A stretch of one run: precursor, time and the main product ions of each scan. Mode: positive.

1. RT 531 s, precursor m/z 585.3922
strong (>30%): 281.140 283.264 317.190 421.255 583.379
medium (5-30%): 105.072 162.133 205.163 207.134 230.164 234.152 240.124 260.125 278.138 280.153 282.147 318.188 322.165 334.199 335.194 354.224 409.273 413.255 416.200 422.258 437.324 528.329 585.385

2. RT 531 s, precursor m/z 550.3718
strong (>30%): 378.225 550.370
medium (5-30%): 87.043 97.062 113.135 173.119 197.824 199.130 232.161 236.134 238.114 248.125 250.108 258.146 270.177 276.158 285.112 301.212 314.208 322.163 336.175 338.117 379.232 434.290 435.306 534.515 535.476 548.363

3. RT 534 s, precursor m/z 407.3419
strong (>30%): 407.342
medium (5-30%): 82.066 110.071 125.003 138.015 166.062 166.173 168.110 182.083 184.072 195.088 203.175 213.124 231.208 237.127 240.171 263.028 264.268 265.271 266.271 296.145 308.214 334.711
weak (<5%): 150.087 175.110 178.007 183.079 204.108

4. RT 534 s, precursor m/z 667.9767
strong (>30%): 100.085 102.070 117.090 157.103 157.121 175.137 177.112 186.124 215.144 233.175 244.166 343.196 350.260 361.212 389.245 417.273 417.334 448.298 505.335 563.375 607.424 608.379 608.429 614.276 622.432 664.414 665.447
medium (5-30%): 174.928

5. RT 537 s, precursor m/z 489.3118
strong (>30%): 489.309
medium (5-30%): 114.063 120.087 121.082 121.865 123.116 133.063 160.039 188.070 189.094 212.054 217.109 218.164 222.119 231.099 236.164 245.010 259.173 278.140 303.071 327.279 347.198 363.164 366.337 430.281 459.335 487.281 487.328

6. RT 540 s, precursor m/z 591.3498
strong (>30%): 281.139 591.350
medium (5-30%): 107.012 115.074 135.084 157.066 181.081 224.064 235.136 236.188 237.147 247.061 251.086 258.198 261.137 263.124 265.130 266.093 269.153 287.206 311.163 323.107 327.340 348.106 471.320 479.211 531.330 533.325

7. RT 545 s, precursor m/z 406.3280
strong (>30%): 96.083 105.076 113.097 120.081 129.074 135.082 141.070 177.125 182.087 184.075 192.154 193.111 206.144 208.098 222.282 232.131 237.069 265.263 282.793 283.261 321.212 322.086 329.221 333.153 360.322 361.320 386.331 406.323

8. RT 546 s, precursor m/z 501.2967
strong (>30%): 501.295
medium (5-30%): 115.057 123.081 129.933 139.073 145.065 149.139 155.067 197.079 202.100 215.095 236.082 237.143 245.128 251.162 285.011 285.316 308.309 313.264 337.087 339.284 340.031 340.291 363.247 389.174 424.352 499.299 499.348

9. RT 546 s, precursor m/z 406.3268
strong (>30%): 130.078 137.081 146.118 182.088 187.114 192.068 193.122 195.241 196.089 199.104 275.204 283.264 289.986 317.128 320.226 341.330 360.317 387.375 404.397
medium (5-30%): 147.114 153.122 157.103 184.069 232.125 294.134 348.173 368.220 375.137

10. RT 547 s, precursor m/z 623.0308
strong (>30%): 264.266 265.273 421.255 621.359 623.031
medium (5-30%): 179.083 181.081 184.076 239.094 243.137 306.133 322.159 336.241 338.340 340.175 345.177 346.184 361.250 363.190 391.274 435.295 452.300 586.589 604.604 605.611 620.411 620.485 621.400

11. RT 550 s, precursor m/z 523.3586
strong (>30%): 481.248
medium (5-30%): 127.868 145.096 147.018 155.010 163.071 204.103 212.091 216.099 216.184 221.102 234.119 262.103 264.119 267.122 282.132 282.282 283.272 297.090 337.196 383.281 405.328 426.185 459.386 483.241 521.370 521.548 523.357

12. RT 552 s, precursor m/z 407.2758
strong (>30%): 183.026 264.265 295.150 407.273
medium (5-30%): 95.073 110.094 123.081 149.093 150.090 152.992 159.118 182.083 184.025 184.073 193.144 204.998 207.221 209.100 245.022 296.160 327.297 332.359 334.304 335.250 342.127 389.082 404.856 405.288

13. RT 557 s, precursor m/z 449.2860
strong (>30%): 405.324 449.290
medium (5-30%): 107.050 137.060 141.054 162.045 170.135 184.070 184.116 193.073 195.058 198.074 205.132 210.079 220.145 227.134 241.151 243.212 251.118 302.176 322.204 333.266 335.246 394.224 402.400 406.319 406.406 433.321

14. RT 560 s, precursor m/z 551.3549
strong (>30%): 185.080 264.270 411.381 551.355
medium (5-30%): 107.062 141.087 147.083 151.074 186.084 199.132 208.134 250.142 251.089 252.273 265.274 278.286 316.226 327.105 380.388 412.387 413.391 439.230 439.309 440.235 491.338 492.341 516.503 549.340

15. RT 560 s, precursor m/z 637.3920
strong (>30%): 211.095 271.116 635.374 637.393
medium (5-30%): 147.117 155.074 167.068 195.100 211.062 212.097 213.100 214.169 226.107 251.090 252.093 260.163 264.269 269.100 272.134 282.285 292.154 306.167 336.178 351.101 429.276 576.383 578.364 634.424

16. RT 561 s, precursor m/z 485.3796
strong (>30%): 485.379
medium (5-30%): 81.068 145.093 149.132 158.965 163.069 165.083 179.075 244.861 247.124 254.148 255.154 265.076 336.179 344.156 348.247 377.193 383.398 458.344 465.109 482.298
weak (<5%): 185.890 210.076 283.175 297.261 302.255 437.299 483.434

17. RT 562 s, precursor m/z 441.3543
strong (>30%): 441.353
medium (5-30%): 102.090 109.103 120.081 131.053 135.116 145.101 145.156 149.091 173.098 181.121 183.066 189.033 195.063 272.989 296.299 339.284 341.192 405.376 438.346 439.331
weak (<5%): 119.083 163.041 191.059 283.258 327.312 394.334 425.397

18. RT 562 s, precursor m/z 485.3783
strong (>30%): 485.381
medium (5-30%): 95.055 126.036 142.038 151.083 163.112 171.095 179.110 183.101 184.073 190.093 207.067 219.155 225.232 228.015 250.177 256.257 271.018 276.068 282.152 283.268 302.252 307.242 327.283 377.188 437.316 442.348 482.398

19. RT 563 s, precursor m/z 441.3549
strong (>30%): 441.357
medium (5-30%): 109.099 120.086 121.106 135.040 137.055 137.134 161.105 163.033 165.052 166.085 167.032 167.107 172.176 242.276 249.065 254.988 270.246 274.271 279.059 322.985 341.242 348.276 356.302 384.306 399.260 403.314 438.372

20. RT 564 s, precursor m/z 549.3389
strong (>30%): 167.071 183.065 185.081 264.268 549.338
medium (5-30%): 79.069 81.073 121.064 139.076 161.056 186.082 225.075 227.090 243.088 265.070 308.152 325.091 376.183 379.209 411.385 433.258 437.213 439.231 489.312 490.319 491.330 546.354 547.380

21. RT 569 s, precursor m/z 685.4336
strong (>30%): 685.435
medium (5-30%): 95.086 99.119 126.057 167.143 169.197 184.076 189.017 221.202 224.157 242.289 250.111 257.126 265.209 265.251 269.176 276.167 296.245 307.106 339.296 377.269 400.143 409.317 419.095 544.424 547.486 575.385 631.500

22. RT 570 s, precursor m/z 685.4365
strong (>30%): 685.434
medium (5-30%): 82.948 87.045 97.103 107.087 117.092 132.033 137.134 161.128 163.158 185.078 190.214 221.031 237.217 242.280 253.104 257.200 260.160 293.170 303.234 305.113 315.171 325.205 351.180 392.880 399.233 475.287 520.536

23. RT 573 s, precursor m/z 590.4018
strong (>30%): 590.400
medium (5-30%): 84.096 99.080 110.063 112.061 115.072 147.121 177.088 184.076 193.124 201.135 250.121 256.202 264.277 265.175 278.169 279.155 286.133 307.283 309.206 310.318 336.197 366.123 366.159 478.278 479.277 587.558 588.495

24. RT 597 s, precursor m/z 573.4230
strong (>30%): 195.064 248.129 461.297 573.422
medium (5-30%): 97.066 100.077 107.089 121.067 167.073 177.089 179.034 221.044 223.059 224.064 237.106 239.057 241.069 247.109 248.092 249.091 260.160 266.137 295.144 331.233 386.249 415.298 460.262 462.288

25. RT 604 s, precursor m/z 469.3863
strong (>30%): 469.386
weak (<5%): 81.016 119.089 121.028 137.092 139.003 150.088 167.045 181.080 183.125 196.145 198.144 212.245 232.133 241.216 260.165 279.923 282.286 314.222 354.313 371.366 382.333 404.849 416.990 423.101 425.320 449.413 458.991

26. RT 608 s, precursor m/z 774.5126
strong (>30%): 774.513
medium (5-30%): 295.120 334.163 352.170 714.489 772.492
weak (<5%): 184.075 195.102 242.156 288.163 293.159 297.140 304.156 335.169 350.155 351.186 353.178 371.224 377.166 409.235 543.342 662.394 696.504 712.470 713.481 715.498 716.502 718.485

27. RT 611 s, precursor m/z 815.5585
strong (>30%): 157.102 184.073 186.124 215.146 634.607 796.660 815.559
medium (5-30%): 117.090 124.998 175.136 185.075 185.118 244.165 264.270 265.270 291.218 331.222 395.211 586.418 616.599 635.348 635.603 636.635 797.663 798.662 811.602 813.574 813.676

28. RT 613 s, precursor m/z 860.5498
strong (>30%): 860.553
medium (5-30%): 214.155 283.025 305.979 333.191 360.195 378.196 404.201 415.168 420.200 421.187 433.227 469.192 518.335 527.303 563.226 583.419 678.477 684.429 688.412 693.523 800.523 801.537 804.534 856.576 857.585 858.534 858.543

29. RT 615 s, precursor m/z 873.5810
strong (>30%): 873.582
medium (5-30%): 177.088 184.080 215.145 220.154 277.216 288.191 293.137 313.113 331.096 361.235 453.260 501.217 522.325 536.502 591.481 620.208 690.645 703.669 734.499 791.567 792.586 797.401 813.562 814.558 869.577 870.541 871.515

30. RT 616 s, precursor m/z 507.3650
strong (>30%): 507.365
medium (5-30%): 104.068 107.089 134.086 137.104 137.132 139.113 178.050 193.191 213.068 229.167 233.110 254.145 268.267 311.171 323.225 393.224 395.243 395.298 424.803 431.462 432.417 461.375 462.370 474.416 486.428 504.285 505.345

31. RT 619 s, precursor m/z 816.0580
strong (>30%): 184.072 186.123 616.606 634.611 796.669
medium (5-30%): 133.088 157.103 215.138 233.173 264.268 264.300 273.187 384.852 389.250 448.294 474.260 478.734 525.309 531.272 617.604 635.612 636.614 744.553 756.553 797.668 798.675 814.520 816.051

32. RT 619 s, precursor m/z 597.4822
strong (>30%): 262.107 264.123 488.296
medium (5-30%): 150.090 156.065 163.113 184.066 190.089 190.122 191.105 192.137 207.061 209.114 218.114 220.095 225.075 236.130 263.112 264.268 265.128 280.118 282.134 296.188 314.198 338.198 376.174 489.301 490.308

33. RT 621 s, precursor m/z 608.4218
strong (>30%): 495.287 605.402 606.404 608.421
medium (5-30%): 121.107 149.062 150.095 177.056 190.095 197.087 207.066 221.045 225.077 227.093 239.054 253.144 308.155 313.271 381.144 390.283 421.211 429.280 434.255 494.283 496.291 545.382 547.412 604.435

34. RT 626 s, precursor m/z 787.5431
strong (>30%): 787.543
medium (5-30%): 87.044 184.074 291.124 328.149 552.365 552.395 617.505 690.639 705.540 785.515 786.019
weak (<5%): 118.089 229.141 306.194 346.162 360.160 436.385 475.286 664.481 689.644 722.378 725.557 727.517 728.525 733.593 762.992 785.584

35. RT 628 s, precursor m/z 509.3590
strong (>30%): 509.364
medium (5-30%): 80.048 87.047 117.072 123.112 133.084 147.078 158.121 161.873 211.025 217.120 218.056 239.161 241.071 246.144 247.174 253.224 256.263 281.285 318.809 326.302 397.238 398.235 400.226 400.743 449.353 498.381 506.357

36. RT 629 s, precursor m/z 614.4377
strong (>30%): 502.312 614.437
medium (5-30%): 87.041 128.145 155.067 166.935 195.102 199.110 221.044 237.106 239.051 250.158 263.102 264.257 272.191 310.203 311.321 351.180 352.313 368.200 398.375 424.410 477.314 498.310 503.309 503.348 594.601 612.893

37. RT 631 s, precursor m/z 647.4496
strong (>30%): 264.266 647.451
medium (5-30%): 82.068 95.102 137.134 172.077 184.213 188.146 211.215 243.100 256.164 262.259 264.311 265.273 266.281 280.261 282.280 308.190 346.272 353.261 433.280 463.238 535.327 537.290 576.391 589.439 631.616 645.484

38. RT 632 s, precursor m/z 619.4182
strong (>30%): 619.416
medium (5-30%): 264.270 282.277 445.191 477.988 504.323 507.293 512.355 540.011 558.016 560.526 616.450 617.438 617.473 617.488
weak (<5%): 75.996 175.149 221.084 241.114 242.279 255.103 265.268 291.195 368.998 369.953 377.049 426.324 561.424

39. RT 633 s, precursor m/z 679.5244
strong (>30%): 279.138 391.258 392.269 677.412
medium (5-30%): 157.131 179.107 264.270 280.143 290.172 299.156 307.203 309.126 353.206 410.270 437.325 455.192 465.331 466.332 483.342 521.397 522.395 595.465 596.467 607.396 621.411 675.678 677.483 679.526

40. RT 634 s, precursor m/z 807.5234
strong (>30%): 805.522 807.520
medium (5-30%): 159.120 174.120 177.115 184.073 184.100 236.186 248.056 265.986 273.206 281.158 291.006 305.148 312.115 337.127 367.175 391.211 473.265 551.511 576.373 649.593 689.631 705.537 745.477 745.517 748.509 803.553

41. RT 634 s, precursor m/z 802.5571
strong (>30%): 184.072 802.554
medium (5-30%): 86.096 125.019 169.047 233.177 260.162 274.080 286.173 293.098 293.170 306.138 309.101 311.114 311.255 330.131 351.113 354.185 355.282 415.177 423.195 479.256 579.212 584.404 739.609 741.542 743.523 746.473

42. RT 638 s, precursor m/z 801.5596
strong (>30%): 801.558
medium (5-30%): 87.044 125.003 184.073 215.145 244.084 283.117 288.196 291.084 293.173 311.108 335.223 351.106 365.146 385.203 409.771 415.165 440.719 489.427 571.430 631.702 720.550 738.563 739.555 741.544 742.544 798.772 799.552

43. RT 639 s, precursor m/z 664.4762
strong (>30%): 552.357 664.477
medium (5-30%): 121.063 216.132 221.090 232.140 260.127 264.267 276.204 278.242 298.222 335.188 337.231 372.256 380.202 440.227 448.332 451.285 492.331 493.341 508.364 523.473 524.482 553.352 558.366 661.455 661.640 662.469

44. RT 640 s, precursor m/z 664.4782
strong (>30%): 492.337 552.352 661.465 664.480
medium (5-30%): 123.117 163.076 216.134 260.127 264.271 271.179 278.138 282.280 297.292 311.300 324.141 336.259 398.216 408.231 437.275 440.227 482.132 508.219 508.351 523.468 551.331 553.353 646.655 662.469

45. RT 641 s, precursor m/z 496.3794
strong (>30%): 260.163
medium (5-30%): 105.071 111.119 127.110 172.074 240.236 253.214 254.202 259.721 259.859 261.167 262.902 263.176 321.309 328.244 336.802 381.812 402.369 405.323 406.329 415.290 433.318 435.325 452.338 478.303 493.534 494.338 494.568

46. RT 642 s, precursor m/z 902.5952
strong (>30%): 902.594
medium (5-30%): 87.041 117.089 118.087 145.995 203.127 247.121 260.168 302.836 310.130 314.173 349.135 378.150 385.257 404.167 408.183 415.129 460.253 563.206 564.231 565.246 620.268 676.366 738.553 842.420 864.586 899.601 900.588

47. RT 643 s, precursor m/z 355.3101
strong (>30%): 355.309
medium (5-30%): 145.074 151.107 158.082 159.089 159.115 160.092 170.093 170.846 171.089 172.092 174.054 184.078 186.088 188.073 196.110 197.118 228.093 241.176 255.190 265.263 273.143 284.216 302.172 319.369 339.342 340.352
weak (<5%): 161.825

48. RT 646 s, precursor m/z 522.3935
strong (>30%): 260.165
medium (5-30%): 222.039 261.170
weak (<5%): 137.013 159.067 162.055 172.076 177.083 178.037 179.784 185.084 202.904 223.045 236.174 262.165 264.276 268.179 282.287 320.316 357.144 371.366 400.414 412.246 443.327 519.345 519.388 520.269 520.519

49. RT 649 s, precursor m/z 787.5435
strong (>30%): 787.543
medium (5-30%): 124.089 130.158 146.982 184.077 186.083 268.065 271.117 297.975 305.159 379.223 387.203 390.861 397.229 417.274 493.375 503.297 509.348 593.440 619.543 705.532 707.558 722.491 727.516 728.535 770.480 783.707 785.501

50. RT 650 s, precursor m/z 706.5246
strong (>30%): 184.073 594.402 706.525
medium (5-30%): 185.076 215.151 280.161 306.133 307.137 324.144 334.128 352.141 392.274 393.277 418.258 436.266 438.284 446.248 482.278 483.281 550.411 563.496 564.501 594.488 595.401 596.410 702.518 703.517 704.563

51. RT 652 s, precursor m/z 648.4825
strong (>30%): 190.126 245.114 262.253 264.270 282.279 286.143 304.154 322.166 360.217 378.230 379.230 406.219 490.354 630.613 646.630 648.485
medium (5-30%): 188.107 226.123 245.139 246.121 265.270 276.160 287.154 332.218 337.233 350.166 587.430 645.455

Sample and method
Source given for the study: Homo sapiens
Mass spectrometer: maXis
Preparation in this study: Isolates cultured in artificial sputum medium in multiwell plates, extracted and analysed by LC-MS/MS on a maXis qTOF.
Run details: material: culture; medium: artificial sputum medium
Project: CF Strains ASM Media
